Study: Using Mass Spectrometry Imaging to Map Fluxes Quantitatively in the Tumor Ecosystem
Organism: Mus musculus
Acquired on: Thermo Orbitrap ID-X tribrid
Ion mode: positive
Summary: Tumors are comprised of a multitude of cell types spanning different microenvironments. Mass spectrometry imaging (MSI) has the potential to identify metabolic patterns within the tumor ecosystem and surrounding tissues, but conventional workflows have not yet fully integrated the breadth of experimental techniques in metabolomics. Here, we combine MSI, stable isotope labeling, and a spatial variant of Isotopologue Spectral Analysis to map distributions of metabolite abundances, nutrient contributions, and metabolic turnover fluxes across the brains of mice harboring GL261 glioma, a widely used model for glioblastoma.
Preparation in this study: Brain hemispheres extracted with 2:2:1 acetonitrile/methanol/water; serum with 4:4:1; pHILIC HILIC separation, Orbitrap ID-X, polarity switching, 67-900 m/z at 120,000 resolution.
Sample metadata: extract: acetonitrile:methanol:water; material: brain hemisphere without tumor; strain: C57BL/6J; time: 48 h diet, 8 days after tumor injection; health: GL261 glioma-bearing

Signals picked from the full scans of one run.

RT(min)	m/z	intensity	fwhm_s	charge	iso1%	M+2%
8.06	621.444	6.6e3	31	-	-	-
8.06	113.107	5.6e3	10	-	-	-
8.06	120.081	3.3e3	27	-	-	-
8.06	204.089	2.4e3	10	-	-	-
8.09	621.194	8.0e3	29	-	-	-
8.09	343.047	7.1e3	12	-	-	-
8.09	539.122	6.3e3	14	-	-	-
8.09	111.055	4.9e3	8	-	-	-
8.09	137.046	4.2e3	31	-	-	-
8.09	139.050	3.5e3	81	-	-	-
8.09	105.055	2.4e3	33	-	-	-
8.09	108.081	2.3e3	16	-	-	-
8.12	84.044	3.0e4	14	-	-	-
8.12	350.156	2.9e4	10	1	13	-
8.12	349.062	2.5e4	10	-	-	-
8.12	287.087	2.0e4	10	-	-	-
8.12	208.982	1.9e4	12	-	-	-
8.12	538.168	1.7e4	10	-	-	-
8.12	230.964	1.7e4	12	-	-	-
8.12	269.077	1.3e4	8	-	-	-
8.12	102.055	1.3e4	8	-	-	-
8.12	408.161	1.2e4	10	-	-	-
8.12	264.978	1.0e4	12	-	-	-
8.12	158.045	1.0e4	10	-	-	-
8.12	275.037	9.3e3	14	-	-	-
8.12	447.029	9.2e3	8	-	-	-
8.12	241.082	8.1e3	10	-	-	-
8.12	84.044	7.9e3	10	-	-	-
8.12	363.151	7.7e3	8	-	-	-
8.12	88.039	5.0e3	14	-	-	-
8.12	252.946	4.4e3	8	-	-	-
8.12	125.071	4.3e3	71	-	-	-
8.12	142.939	4.1e3	14	-	-	-
8.12	194.117	3.9e3	25	-	-	-
8.12	154.086	3.3e3	54	-	-	-
8.12	193.143	2.6e3	16	-	-	-
8.15	187.000	1.9e4	8	-	-	-
8.15	289.053	1.8e4	10	-	-	-
8.15	91.028	1.8e4	17	-	-	-
8.15	190.107	1.4e4	40	-	-	-
8.15	158.154	1.4e4	17	-	-	-
8.15	669.079	1.3e4	10	-	-	-
8.15	286.959	1.1e4	10	-	-	-
8.15	88.076	9.4e3	66	-	-	-
8.15	123.100	8.0e3	23	-	-	-
8.15	123.964	7.6e3	17	-	-	-
8.15	371.044	7.6e3	10	-	-	-
8.15	140.995	7.2e3	8	-	-	-
8.15	188.070	7.1e3	39	-	-	-
8.15	123.080	6.7e3	17	-	-	-
8.15	89.115	6.4e3	19	-	-	-
8.15	314.108	6.0e3	10	-	-	-
8.15	139.123	5.8e3	19	-	-	-
8.15	151.096	5.8e3	27	-	-	-
8.15	72.081	5.6e3	19	-	-	-
8.15	262.140	5.5e3	8	-	-	-
8.15	103.956	5.4e3	85	-	-	-
8.15	89.060	5.1e3	10	-	-	-
8.15	152.071	5.1e3	17	-	-	-
8.15	327.067	4.8e3	6	-	-	-
8.15	110.060	4.7e3	73	-	-	-
8.15	151.061	4.5e3	165	-	-	-
8.15	503.044	4.2e3	10	-	-	-
8.15	239.135	2.9e3	39	-	-	-
8.15	158.081	2.5e3	23	-	-	-
8.19	198.952	4.2e4	8	-	-	-
8.19	121.966	2.0e4	107	-	-	-
8.19	635.142	1.4e4	8	-	-	-
8.19	307.083	1.3e4	10	2	22	-
8.19	377.069	1.1e4	10	-	-	-
8.19	279.071	9.4e3	10	-	-	-
8.19	259.092	9.4e3	10	-	-	-
8.19	131.118	8.7e3	41	-	-	-
8.19	590.090	7.4e3	10	-	-	-
8.19	354.908	7.0e3	10	-	-	-
8.19	335.038	6.8e3	8	-	-	-
8.19	671.074	5.2e3	8	-	-	-
8.19	170.118	4.5e3	39	-	-	-
8.19	280.902	4.4e3	27	-	-	-
8.19	74.060	4.2e3	29	-	-	-
8.19	301.053	4.2e3	12	-	-	-
8.19	342.139	4.0e3	10	-	-	-
8.19	115.123	3.8e3	62	-	-	-
8.19	82.048	3.0e3	102	-	-	-
8.19	162.009	2.5e3	44	-	-	-
8.19	269.107	2.4e3	14	-	-	-
8.22	220.935	3.2e4	8	-	-	-
8.22	276.931	2.2e4	8	-	-	-
8.22	258.920	1.5e4	12	-	-	-
8.22	314.915	1.1e4	8	-	-	-
8.22	362.964	8.7e3	8	-	-	-
8.22	115.087	6.4e3	33	-	-	-
8.22	199.180	6.4e3	69	-	-	-
8.22	242.917	5.8e3	8	-	-	-
8.22	132.056	5.6e3	40	-	-	-
8.22	298.912	5.6e3	10	-	-	-
8.22	206.154	4.7e3	48	-	-	-
8.22	284.053	4.3e3	15	-	-	-
8.22	133.063	3.7e3	37	-	-	-
8.22	190.067	3.0e3	48	-	-	-
